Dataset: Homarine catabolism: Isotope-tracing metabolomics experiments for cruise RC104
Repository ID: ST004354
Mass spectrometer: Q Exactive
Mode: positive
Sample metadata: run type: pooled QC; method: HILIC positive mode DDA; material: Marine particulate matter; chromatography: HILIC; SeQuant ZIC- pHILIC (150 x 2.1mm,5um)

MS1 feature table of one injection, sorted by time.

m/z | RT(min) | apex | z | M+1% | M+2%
409.9838 | 11.89 | 1.1e4 | - | - | -
311.9658 | 11.89 | 1.1e4 | - | - | -
170.0575 | 11.89 | 9.1e3 | - | - | -
304.9926 | 11.89 | 9.0e3 | - | - | -
491.2230 | 11.89 | 8.7e3 | - | - | -
223.9864 | 11.91 | 3.0e4 | - | - | -
279.0010 | 11.91 | 2.5e4 | - | - | -
503.9106 | 11.91 | 1.6e4 | - | - | -
159.0076 | 11.91 | 1.2e4 | - | - | -
663.8607 | 11.91 | 1.0e4 | - | - | -
223.0963 | 11.91 | 9.6e3 | - | - | -
164.1056 | 11.91 | 8.1e3 | - | - | -
84.0579 | 11.93 | 2.1e4 | - | - | -
394.0065 | 11.93 | 1.6e4 | - | - | -
365.1049 | 11.93 | 1.3e4 | - | - | -
558.9173 | 11.93 | 1.1e4 | - | - | -
280.0018 | 11.93 | 1.1e4 | - | - | -
225.9839 | 11.93 | 9.4e3 | - | - | -
216.1228 | 11.93 | 9.1e3 | - | - | -
107.0606 | 11.95 | 9.1e3 | - | - | -
98.0716 | 11.95 | 7.8e3 | - | - | -
266.1230 | 11.98 | 2.0e4 | - | - | -
388.1808 | 11.98 | 1.1e4 | - | - | -
261.1432 | 11.98 | 1.0e4 | - | - | -
154.9476 | 11.98 | 1.0e4 | - | - | -
254.9654 | 11.98 | 1.0e4 | - | - | -
240.9854 | 11.98 | 7.7e3 | - | - | -
88.0398 | 12.00 | 3.3e4 | - | - | -
103.0869 | 12.00 | 1.2e4 | - | - | -
230.2476 | 12.00 | 1.1e4 | - | - | -
626.9088 | 12.00 | 9.4e3 | - | - | -
196.0566 | 12.00 | 9.1e3 | - | - | -
480.9396 | 12.00 | 9.1e3 | - | - | -
97.0845 | 12.00 | 8.7e3 | - | - | -
133.0608 | 12.02 | 5.7e4 | - | - | -
95.0495 | 12.02 | 3.0e4 | - | - | -
647.8834 | 12.02 | 1.5e4 | - | - | -
517.8907 | 12.02 | 1.2e4 | - | - | -
167.0430 | 12.02 | 1.0e4 | - | - | -
139.9878 | 12.02 | 9.3e3 | - | - | -
325.1125 | 12.02 | 9.1e3 | - | - | -
304.2478 | 12.02 | 7.7e3 | - | - | -
348.0699 | 12.04 | 2.0e4 | - | - | -
359.1381 | 12.04 | 1.2e4 | - | - | -
236.0737 | 12.04 | 1.2e4 | - | - | -
83.0177 | 12.04 | 1.1e4 | - | - | -
209.0518 | 12.04 | 1.1e4 | - | - | -
329.9638 | 12.04 | 1.1e4 | - | - | -
642.8869 | 12.04 | 9.3e3 | - | - | -
122.9130 | 12.04 | 7.8e3 | - | - | -
365.0925 | 12.07 | 1.3e4 | - | - | -
114.1046 | 12.07 | 9.5e3 | - | - | -
87.0558 | 12.07 | 8.6e3 | - | - | -
153.0505 | 12.07 | 8.5e3 | - | - | -
255.9622 | 12.07 | 8.3e3 | - | - | -
83.0657 | 12.09 | 1.1e4 | - | - | -
319.1132 | 12.12 | 2.3e4 | - | - | -
69.0341 | 12.12 | 1.2e4 | - | - | -
219.9891 | 12.12 | 1.1e4 | - | - | -
415.9811 | 12.12 | 1.1e4 | - | - | -
346.9495 | 12.12 | 1.0e4 | - | - | -
512.8943 | 12.12 | 9.3e3 | - | - | -
95.5459 | 12.14 | 2.5e4 | - | - | -
99.5315 | 12.14 | 1.2e4 | - | - | -
229.9497 | 12.14 | 9.1e3 | - | - | -
426.9478 | 12.14 | 7.9e3 | - | - | -
137.9801 | 12.16 | 1.5e4 | - | - | -
497.9180 | 12.16 | 1.2e4 | - | - | -
190.0708 | 12.16 | 1.2e4 | - | - | -
172.1523 | 12.16 | 1.0e4 | - | - | -
184.1808 | 12.16 | 9.1e3 | - | - | -
524.8963 | 12.16 | 8.6e3 | - | - | -
303.9587 | 12.16 | 8.5e3 | - | - | -
374.9616 | 12.16 | 8.1e3 | - | - | -
125.0290 | 12.16 | 8.0e3 | - | - | -
87.0445 | 12.19 | 5.8e4 | - | - | -
501.9132 | 12.19 | 2.3e4 | - | - | -
168.0501 | 12.19 | 1.2e4 | - | - | -
139.0281 | 12.19 | 1.2e4 | - | - | -
649.8815 | 12.19 | 9.9e3 | - | - | -
525.8925 | 12.19 | 9.8e3 | - | - | -
294.9785 | 12.19 | 9.3e3 | - | - | -
158.0147 | 12.21 | 4.6e4 | - | - | -
164.0801 | 12.21 | 2.5e4 | - | - | -
273.2533 | 12.21 | 1.4e4 | - | - | -
523.2057 | 12.21 | 1.1e4 | - | - | -
98.9845 | 12.21 | 9.8e3 | - | - | -
182.0278 | 12.21 | 9.4e3 | - | - | -
308.9899 | 12.21 | 9.1e3 | - | - | -
269.9737 | 12.21 | 9.0e3 | - | - | -
353.9806 | 12.23 | 1.3e4 | - | - | -
164.6118 | 12.23 | 1.2e4 | - | - | -
178.1225 | 12.23 | 1.2e4 | - | - | -
214.0699 | 12.23 | 9.5e3 | - | - | -
256.2631 | 12.23 | 9.3e3 | - | - | -
290.2685 | 12.23 | 9.3e3 | - | - | -
74.0930 | 12.23 | 7.7e3 | - | - | -
123.0317 | 12.26 | 4.2e4 | - | - | -
315.9986 | 12.26 | 1.1e4 | - | - | -
107.0607 | 12.26 | 9.4e3 | - | - | -
